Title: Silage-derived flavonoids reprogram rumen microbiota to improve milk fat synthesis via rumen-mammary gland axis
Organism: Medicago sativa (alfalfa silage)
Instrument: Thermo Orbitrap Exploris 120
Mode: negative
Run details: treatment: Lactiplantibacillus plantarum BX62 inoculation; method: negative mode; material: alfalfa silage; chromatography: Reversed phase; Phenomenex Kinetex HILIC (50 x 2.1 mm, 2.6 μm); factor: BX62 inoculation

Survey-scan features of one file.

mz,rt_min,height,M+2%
506.2612,4.30,5.4e6,-
424.2087,4.30,3.5e6,-
351.2290,4.30,2.9e6,-
984.5099,4.30,2.9e6,-
807.4141,4.30,2.5e6,-
1013.5352,4.30,1.7e6,-
477.1914,4.30,1.6e6,-
974.4931,4.30,1.6e6,-
787.4307,4.30,1.3e6,-
383.1743,4.30,1.2e6,-
577.2669,4.30,1.2e6,-
991.5139,4.30,1.1e6,-
527.1781,4.30,1.0e6,-
378.2481,4.30,1.0e6,-
293.1746,4.30,5.4e6,-
893.4147,4.30,2.3e6,-
1006.5139,4.30,1.5e6,-
101.2788,4.31,3.2e6,-
786.4273,4.31,3.1e6,-
927.4918,4.31,2.7e6,15
529.2289,4.31,1.7e6,-
101.3904,4.31,1.4e6,-
986.0140,4.31,9.6e5,-
978.0194,4.32,4.6e6,-
267.1592,4.32,2.5e6,-
1042.4902,4.32,2.2e6,-
375.1645,4.32,2.0e6,-
971.4797,4.32,1.6e6,27
956.4905,4.32,1.4e6,-
587.3092,4.32,1.1e6,-
279.1954,4.32,5.4e6,-
447.2372,4.32,2.7e6,-
407.1724,4.32,2.3e6,-
278.9148,4.32,1.6e6,-
675.3362,4.32,1.5e6,-
104.6107,4.32,1.5e6,-
297.1332,4.32,1.4e6,-
301.2008,4.32,1.1e6,-
463.2320,4.33,3.1e6,-
104.8363,4.33,1.7e6,-
431.2421,4.33,1.4e6,-
808.9243,4.33,9.9e5,-
942.4630,4.33,3.0e6,-
559.2775,4.33,2.4e6,-
255.1955,4.33,2.3e6,-
337.1643,4.33,2.2e6,-
104.7249,4.34,6.6e6,-
1031.5431,4.34,5.9e6,20
1004.5022,4.34,5.3e6,-
1001.5289,4.34,4.7e6,-
583.2777,4.34,1.3e6,-
108.6109,4.34,1.2e6,-
496.2531,4.34,1.1e6,-
381.2630,4.35,1.2e6,-
474.2608,4.35,1.9e6,-
621.4350,4.35,1.6e6,-
282.0760,4.35,1.4e6,-
811.4467,4.35,1.2e6,-
409.1992,4.35,1.1e6,-
1014.4840,4.35,1.1e6,-
422.2895,4.37,3.2e6,-
257.1384,4.37,1.4e6,-
541.1941,4.37,1.3e6,-
339.1797,4.37,1.3e6,-
513.3701,4.37,1.2e6,46
349.1277,4.37,1.1e6,-
1043.5448,4.37,5.8e6,18
537.4142,4.37,5.3e6,-
424.3053,4.37,3.6e6,-
345.1822,4.38,5.1e6,30
289.1798,4.38,4.2e6,-
585.2935,4.38,3.4e6,-
1044.0425,4.38,2.5e6,-
313.0773,4.38,2.4e6,-
269.1747,4.38,2.3e6,-
637.4295,4.38,1.9e6,-
277.1797,4.39,4.0e6,-
591.2534,4.39,2.4e6,-
981.4894,4.39,2.1e6,-
339.2161,4.39,1.6e6,-
263.0584,4.39,1.5e6,-
1023.5109,4.39,1.5e6,23
341.2319,4.39,1.4e6,-
1079.5166,4.39,1.3e6,-
1003.5329,4.39,1.0e6,-
1058.0021,4.40,4.9e6,-
299.1640,4.40,1.8e6,-
1013.4877,4.40,1.2e6,-
393.1206,4.40,9.9e5,-
397.2578,4.40,3.5e6,-
1041.4868,4.40,2.9e6,-
373.1488,4.40,1.7e6,-
506.2417,4.41,2.8e6,-
243.1955,4.41,1.8e6,-
616.2532,4.42,8.1e6,-
528.2373,4.42,3.2e6,-
976.5100,4.42,1.1e6,-
351.2287,4.42,6.7e6,30
501.3203,4.42,6.3e6,-
233.1537,4.42,3.7e6,-
1058.5017,4.42,3.4e6,-
350.2318,4.42,2.6e6,-
378.2478,4.42,2.0e6,-
1059.0037,4.42,1.6e6,-
247.1695,4.42,1.5e6,-
353.1587,4.42,1.3e6,-
414.2740,4.42,1.1e6,-
419.2454,4.42,1.0e6,-
631.5129,4.42,9.5e5,-
306.2058,4.43,2.6e6,-
639.4450,4.43,1.3e6,-
607.4556,4.43,1.3e6,-
533.3830,4.43,1.3e6,-
457.2770,4.43,1.3e6,-
215.1642,4.43,4.0e6,-
1011.5197,4.43,1.7e6,-
609.4703,4.43,1.6e6,-
795.5386,4.43,1.0e6,-
327.1721,4.44,4.9e6,-
1043.4958,4.44,2.3e6,-
405.2248,4.44,1.6e6,-
509.3829,4.44,1.1e6,-
372.1190,4.44,9.6e5,-
375.2133,4.45,3.8e6,-
535.3986,4.45,2.7e6,-
337.2372,4.45,2.4e6,-
378.1873,4.45,1.4e6,-
364.2475,4.45,1.3e6,-
359.2052,4.45,1.2e6,-
420.2735,4.45,1.1e6,-
733.3502,4.45,3.7e6,-
456.2739,4.45,3.3e6,-
447.2371,4.45,2.5e6,-
73.3035,4.45,2.4e6,-
426.3209,4.45,2.3e6,-
449.2531,4.45,1.4e6,-
565.4452,4.45,1.1e6,-
473.2739,4.45,1.1e6,-
133.0136,4.45,1.0e6,-
383.2422,4.46,6.4e6,-
356.2062,4.46,3.6e6,-
393.1357,4.46,2.8e6,-
394.2583,4.46,2.5e6,-
381.2262,4.46,2.5e6,-
351.1688,4.46,2.0e6,-
623.2486,4.46,1.9e6,-
487.2880,4.46,1.4e6,-
537.3415,4.46,1.0e6,-
117.0188,4.47,3.9e6,-
458.2898,4.47,2.8e6,-
433.2344,4.47,1.3e6,-
339.2527,4.47,2.2e6,-
171.1019,4.47,1.3e6,-
353.2314,4.47,1.3e6,-
515.2509,4.47,1.1e6,-
407.2790,4.47,1.0e6,-
328.1762,4.47,9.9e5,-
625.4091,4.48,2.6e6,-
382.2950,4.48,1.5e6,-
372.2016,4.48,1.1e6,-
463.1971,4.48,1.0e6,-
405.2631,4.49,3.7e6,-
619.4194,4.49,3.5e6,-
601.4085,4.49,1.6e6,-
134.8941,4.49,1.4e6,-
379.2476,4.49,9.6e5,-
813.4606,4.49,9.6e5,-
897.4826,4.49,2.2e6,23
357.2636,4.49,1.8e6,-
183.1383,4.49,1.7e6,-
564.2494,4.49,1.7e6,-
88.3843,4.49,1.5e6,-
331.2470,4.49,1.3e6,-
1089.6691,4.49,1.2e6,-
387.2732,4.49,1.1e6,-
464.2355,4.49,1.1e6,-
341.1957,4.49,1.1e6,-
281.2114,4.50,1.9e6,-
271.1904,4.50,1.2e6,-
279.1955,4.50,1.2e6,-
448.2376,4.51,3.3e6,-
355.2476,4.51,2.6e6,-
141.0161,4.51,1.5e6,-
409.2696,4.51,1.2e6,-
521.2662,4.51,4.3e6,-
463.2319,4.51,3.4e6,-
189.2513,4.51,2.7e6,-
831.4277,4.51,1.8e6,47
393.2267,4.52,1.4e6,-
171.1383,4.53,7.9e6,-
88.3845,4.53,2.4e6,-
1037.5283,4.54,6.8e6,18
1043.5468,4.54,1.3e6,-
621.2334,4.54,9.8e5,-
982.5110,4.54,9.5e5,-
613.4426,4.55,4.3e6,10
1091.6842,4.55,3.7e6,23
611.4865,4.55,1.6e6,-
460.3061,4.55,1.3e6,-
390.2630,4.55,1.2e6,-
385.2577,4.55,6.1e6,-
479.1938,4.55,4.9e6,-
185.1174,4.55,4.3e6,-
377.2295,4.55,2.4e6,-
358.2219,4.55,2.2e6,-
73.8074,4.55,2.0e6,-
1055.5396,4.55,1.6e6,-
489.3040,4.55,1.2e6,-
475.2889,4.55,1.0e6,-
410.1927,4.55,9.7e5,-
297.1517,4.56,2.6e6,-
424.2681,4.56,1.2e6,-
352.2475,4.57,2.9e6,-
241.1800,4.57,1.8e6,-
413.2895,4.57,1.7e6,-
635.4118,4.57,1.6e6,-
366.2633,4.57,1.3e6,-
408.2370,4.57,1.3e6,-
810.4324,4.57,1.1e6,-
1103.5151,4.57,3.7e6,53
117.0188,4.57,3.6e6,-
283.2269,4.57,3.1e6,-
563.2495,4.57,1.8e6,-
372.2733,4.57,1.2e6,-
645.3618,4.57,1.1e6,-
399.2734,4.58,1.9e6,-
881.4140,4.58,1.8e6,20
331.1854,4.59,1.4e6,-
221.1537,4.59,1.0e6,-
405.2629,4.59,2.0e6,-
396.2724,4.60,2.6e6,-
362.2449,4.60,2.4e6,29
417.2396,4.61,5.6e6,33
395.2413,4.61,4.3e6,-
233.0842,4.61,1.5e6,-
199.1330,4.61,1.4e6,-
444.2579,4.61,2.8e6,-
401.2888,4.61,2.6e6,-
411.2734,4.61,1.7e6,-
367.2469,4.61,1.6e6,-
386.2894,4.61,1.4e6,-
355.2842,4.61,9.6e5,-
909.4816,4.62,4.8e6,25
607.4555,4.62,4.4e6,-
347.1977,4.62,4.3e6,38
269.2110,4.62,3.0e6,-
404.2783,4.62,2.7e6,-
605.4402,4.62,1.8e6,-
277.2159,4.63,2.8e6,-
567.4607,4.63,2.3e6,-
925.5165,4.63,1.7e6,-
557.4398,4.63,1.2e6,-
299.2571,4.63,9.9e5,-
383.2792,4.63,3.4e6,-
419.2554,4.63,1.3e6,35
461.2889,4.63,9.7e5,-
395.2779,4.64,6.5e6,-
250.1439,4.64,2.5e6,-
469.2901,4.64,1.9e6,-
299.2210,4.64,1.6e6,-
307.2028,4.64,9.5e5,-
165.0401,4.65,5.6e6,-
423.0727,4.65,2.6e6,-
425.0683,4.65,1.4e6,-
527.2299,4.65,1.1e6,-
422.2899,4.66,2.3e6,-
197.1539,4.66,1.1e6,-
975.4686,4.67,2.9e6,40
435.2500,4.67,1.7e6,-
403.2505,4.67,8.0e6,-
87.0084,4.67,3.3e6,-
379.2460,4.67,3.1e6,-
621.4345,4.67,2.2e6,-
459.2732,4.67,1.9e6,-
523.3621,4.67,1.7e6,-
621.2322,4.67,1.6e6,-
355.2001,4.67,1.6e6,-
609.4691,4.67,1.2e6,-
279.2318,4.67,1.2e6,-
321.2419,4.68,6.4e6,-
619.4190,4.68,2.7e6,-
491.3194,4.68,2.5e6,-
379.2832,4.68,2.2e6,-
339.1989,4.68,1.8e6,-
477.3051,4.68,1.5e6,-
693.3459,4.68,1.4e6,-
465.2477,4.68,1.3e6,-
382.2184,4.68,1.0e6,-
387.2732,4.69,7.5e6,-
301.0343,4.69,3.7e6,-
415.1634,4.69,1.9e6,-
370.2583,4.69,1.6e6,-
319.2257,4.69,1.6e6,-
442.2620,4.69,1.5e6,-
600.7423,4.69,1.2e6,-
397.1666,4.69,6.8e6,-
74.3114,4.69,3.5e6,-
337.2371,4.69,1.3e6,-
481.2370,4.69,1.2e6,-
637.2279,4.69,1.1e6,-
74.3099,4.69,1.1e6,-
715.3683,4.69,1.1e6,-
98.7853,4.69,1.1e6,-
519.3313,4.69,9.7e5,-
185.1538,4.70,6.3e6,-
481.3043,4.70,1.5e6,-
675.3359,4.70,1.3e6,-
191.0189,4.70,1.2e6,-
475.1226,4.70,1.1e6,-
360.2368,4.71,4.0e6,-
507.3673,4.71,1.3e6,-
903.4877,4.71,4.8e6,20
569.4755,4.71,1.8e6,-
623.4502,4.71,1.5e6,-
415.3054,4.71,1.4e6,-
385.2942,4.71,1.0e6,-
600.2397,4.72,1.4e6,-
446.3726,4.72,1.1e6,-
397.2576,4.73,7.3e6,-
640.5130,4.73,3.3e6,-
665.2948,4.73,1.0e6,-
411.2848,4.73,4.9e6,-
378.2398,4.73,4.8e6,-
654.5289,4.73,3.0e6,-
460.3052,4.73,2.9e6,-
438.2631,4.73,2.3e6,-
481.2096,4.73,1.6e6,-
380.2360,4.73,1.6e6,-
392.2557,4.74,6.7e6,31
419.2749,4.74,2.6e6,-
405.2586,4.74,1.7e6,-
668.2337,4.74,1.5e6,-
471.3063,4.75,3.8e6,-
618.5077,4.75,2.0e6,-
583.4925,4.75,1.4e6,-
392.2911,4.75,1.4e6,-
508.2352,4.75,1.1e6,-
416.2992,4.75,9.5e5,-
368.2788,4.75,3.2e6,-
369.2631,4.75,2.9e6,-
444.2858,4.75,2.3e6,24
641.2155,4.75,2.1e6,-
299.2213,4.75,1.7e6,-
466.2788,4.75,1.4e6,-
343.2841,4.75,1.4e6,-
383.2538,4.75,1.3e6,-
473.2906,4.75,1.2e6,-
588.4747,4.75,1.0e6,-
335.1491,4.75,9.8e5,-
422.2662,4.76,4.8e6,30
921.4824,4.76,2.9e6,23
449.2852,4.76,2.3e6,-
410.2888,4.76,1.1e6,-
779.4195,4.77,2.4e6,18
445.3669,4.77,1.5e6,-
637.4775,4.77,9.9e5,-
365.2320,4.77,5.1e6,-
517.3883,4.77,2.5e6,-
443.2788,4.77,2.2e6,-
610.4585,4.77,1.3e6,-
647.3778,4.77,1.2e6,-
349.2135,4.77,1.2e6,-
461.2894,4.78,2.3e6,-
456.2744,4.78,1.2e6,-
417.2591,4.79,1.0e6,-
410.2533,4.79,1.3e6,-
426.2846,4.80,4.3e6,-
809.4309,4.80,2.6e6,-
669.3756,4.80,1.1e6,33
425.2659,4.80,1.1e6,-
362.2686,4.81,3.8e6,-
398.2455,4.81,2.1e6,29
401.2450,4.81,1.6e6,29
301.1649,4.81,3.9e6,-
323.2581,4.81,2.8e6,-
361.1859,4.81,2.6e6,-
841.4842,4.81,2.3e6,37
321.2423,4.81,1.8e6,-
398.2897,4.82,7.5e6,4
793.4364,4.82,2.1e6,-
253.1065,4.82,1.3e6,-
374.2453,4.82,1.3e6,-
603.4248,4.83,4.5e6,-
291.1957,4.83,2.1e6,-
459.3065,4.83,2.0e6,-
311.2580,4.83,1.5e6,-
387.2292,4.84,7.4e6,32
551.4301,4.84,2.7e6,-
505.3518,4.84,1.3e6,-
432.2879,4.84,1.2e6,-
404.2563,4.84,1.0e6,-
333.2188,4.85,4.3e6,25
483.3215,4.85,2.3e6,17
468.2949,4.85,1.9e6,-
619.2543,4.85,1.7e6,-
505.2896,4.85,1.2e6,-
663.3726,4.85,1.6e6,-
597.5082,4.86,6.0e6,-
447.2741,4.86,2.7e6,-
449.3257,4.86,2.3e6,-
